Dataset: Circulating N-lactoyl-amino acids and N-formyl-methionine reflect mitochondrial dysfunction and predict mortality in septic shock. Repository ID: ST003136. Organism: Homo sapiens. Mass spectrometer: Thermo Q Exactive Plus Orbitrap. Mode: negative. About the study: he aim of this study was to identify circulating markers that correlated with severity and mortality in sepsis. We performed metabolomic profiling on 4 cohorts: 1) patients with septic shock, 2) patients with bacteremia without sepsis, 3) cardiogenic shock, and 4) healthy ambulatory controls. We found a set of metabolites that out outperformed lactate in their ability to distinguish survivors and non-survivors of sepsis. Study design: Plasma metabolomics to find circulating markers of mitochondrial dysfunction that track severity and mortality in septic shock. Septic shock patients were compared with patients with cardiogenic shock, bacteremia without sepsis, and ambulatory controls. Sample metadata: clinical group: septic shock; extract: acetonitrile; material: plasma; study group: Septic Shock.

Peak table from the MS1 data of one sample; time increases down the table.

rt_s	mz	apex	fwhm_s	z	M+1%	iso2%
311	122.045	5.7e5	13	-	-	-
311	99.045	5.6e5	12	-	-	-
311	400.690	5.6e5	6	2	27	-
311	179.135	5.5e5	13	-	-	-
311	431.161	5.3e5	5	-	-	-
311	156.027	4.7e5	8	-	-	-
311	102.046	4.2e5	12	-	-	-
311	107.035	4.1e5	12	-	-	-
311	112.017	3.9e5	12	-	-	-
311	179.045	3.6e5	12	-	-	-
311	242.071	3.3e5	5	-	-	-
311	403.700	3.3e5	6	-	-	-
311	389.145	2.9e5	10	-	-	-
311	110.045	2.7e5	12	-	-	-
311	179.070	2.1e5	12	-	-	-
311	204.051	2.1e5	7	-	-	-
311	169.070	2.1e5	9	-	-	-
311	256.050	1.8e5	7	-	-	-
311	91.004	1.7e5	13	-	-	-
311	162.041	1.6e5	8	-	-	-
311	370.156	1.6e5	9	-	-	-
311	124.040	1.0e5	21	-	-	-
312	134.979	1.3e6	6	-	-	-
312	295.104	1.2e6	7	-	-	-
312	215.067	1.1e6	6	-	-	-
312	179.048	9.2e5	13	-	-	-
312	233.078	8.1e5	6	-	-	-
312	211.061	8.1e5	3	-	-	-
312	292.554	7.6e5	6	-	-	-
312	231.124	4.4e5	5	-	-	-
312	181.029	4.1e5	5	-	-	-
312	195.033	4.0e5	6	-	-	-
312	112.986	3.1e5	6	-	-	-
312	111.009	2.5e5	16	-	-	-
312	255.114	1.7e5	14	-	-	-
312	125.052	1.5e5	6	-	-	-
314	331.080	1.0e6	6	-	-	-
314	193.072	5.1e5	7	-	-	-
314	333.077	3.6e5	5	-	-	-
314	397.071	2.9e5	11	-	-	-
